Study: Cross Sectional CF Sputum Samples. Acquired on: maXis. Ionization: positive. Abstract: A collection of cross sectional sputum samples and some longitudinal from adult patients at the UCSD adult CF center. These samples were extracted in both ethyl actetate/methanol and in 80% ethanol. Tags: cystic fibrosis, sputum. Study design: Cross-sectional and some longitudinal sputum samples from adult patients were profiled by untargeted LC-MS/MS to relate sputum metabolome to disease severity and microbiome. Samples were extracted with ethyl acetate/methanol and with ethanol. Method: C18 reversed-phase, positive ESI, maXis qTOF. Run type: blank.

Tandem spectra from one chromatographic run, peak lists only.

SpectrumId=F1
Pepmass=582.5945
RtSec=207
m/z, norm. int.
66.0053, 21
165.1104, 22
176.0735, 19
216.9248, 19
226.1438, 19
230.9821, 19
254.2445, 17
274.7176, 23
279.1172, 18
281.2939, 65
282.2789, 100
282.3346, 18
283.2904, 42
284.9056, 19
299.1208, 18
299.3045, 63
300.3109, 30
320.9198, 16
324.2581, 18
332.8770, 17
513.4211, 23
537.5291, 50

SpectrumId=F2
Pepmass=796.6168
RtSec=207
m/z, norm. int.
146.9807, 9
151.1527, 7
164.0088, 12
167.0625, 7
183.9786, 8
184.0746, 100
216.9277, 10
216.9512, 11
252.1189, 8
339.2917, 7
427.7679, 7
508.2721, 7
527.3241, 8
590.5328, 8
605.5492, 8
653.5299, 8
735.5392, 10
736.5192, 7
759.5540, 7
792.5884, 9
794.6016, 9
796.6109, 18

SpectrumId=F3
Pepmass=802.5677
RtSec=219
m/z, norm. int.
98.9890, 13
120.9652, 13
146.9845, 43
164.0074, 56
184.0722, 100
185.0937, 15
196.8638, 14
223.0126, 16
226.9517, 15
247.2406, 13
357.1428, 24
361.2720, 13
399.1814, 13
432.3804, 13
432.7773, 17
456.8062, 15
529.6815, 13
621.4745, 16
639.5781, 14
758.5179, 14
759.5421, 14
802.5715, 26

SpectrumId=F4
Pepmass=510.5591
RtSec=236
m/z, norm. int.
95.0827, 14
109.1022, 16
148.0116, 14
233.0352, 14
242.8439, 14
253.1141, 14
254.2508, 17
254.3174, 13
270.2777, 14
282.2811, 14
283.3207, 18
286.3051, 19
288.3080, 14
296.3356, 13
324.8991, 16
349.1935, 17
395.2398, 14
492.5400, 14
508.4916, 13
508.5495, 16
508.5927, 14
510.5594, 100

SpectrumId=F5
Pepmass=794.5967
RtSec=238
m/z, norm. int.
123.1195, 12
146.9781, 20
164.0137, 12
166.1412, 12
184.0431, 12
184.0721, 100
185.0741, 12
208.0006, 13
265.2323, 13
269.2228, 12
286.9018, 11
397.0950, 12
431.9919, 11
437.1179, 12
588.5338, 11
605.5483, 19
607.5115, 11
735.5089, 13
790.5374, 17
791.5344, 14
792.5432, 13
794.6072, 11

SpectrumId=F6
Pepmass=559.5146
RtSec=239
m/z, norm. int.
96.9229, 11
107.9648, 9
134.0194, 13
147.0193, 11
151.0128, 11
158.9687, 11
162.9965, 12
163.9980, 14
177.0555, 10
184.8877, 18
196.9804, 10
208.8920, 11
212.9723, 13
216.9196, 25
218.9224, 11
226.9528, 17
241.0589, 12
334.0773, 12
399.2003, 11
490.2993, 9
525.2927, 10
559.5131, 100

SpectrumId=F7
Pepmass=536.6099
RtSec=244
m/z, norm. int.
89.1049, 15
133.0850, 16
140.0631, 13
160.0364, 14
162.0469, 14
184.8912, 11
195.7723, 13
206.1331, 10
211.0569, 10
216.9234, 13
238.8921, 11
281.3015, 14
282.2777, 100
283.2801, 23
283.3411, 14
284.2821, 10
284.3290, 13
300.3112, 13
310.3011, 11
493.5553, 11
534.5386, 11
536.6110, 36

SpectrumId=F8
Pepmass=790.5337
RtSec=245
m/z, norm. int.
134.0175, 10
146.9805, 18
184.0736, 100
185.0761, 15
185.9900, 10
206.8984, 11
247.8943, 11
288.9494, 10
305.2855, 10
319.9729, 12
346.3462, 10
389.2435, 10
436.9477, 10
465.0774, 12
512.0477, 10
540.7557, 10
562.2807, 10
600.5109, 15
603.5482, 18
674.4920, 10
788.6580, 10
790.5323, 32
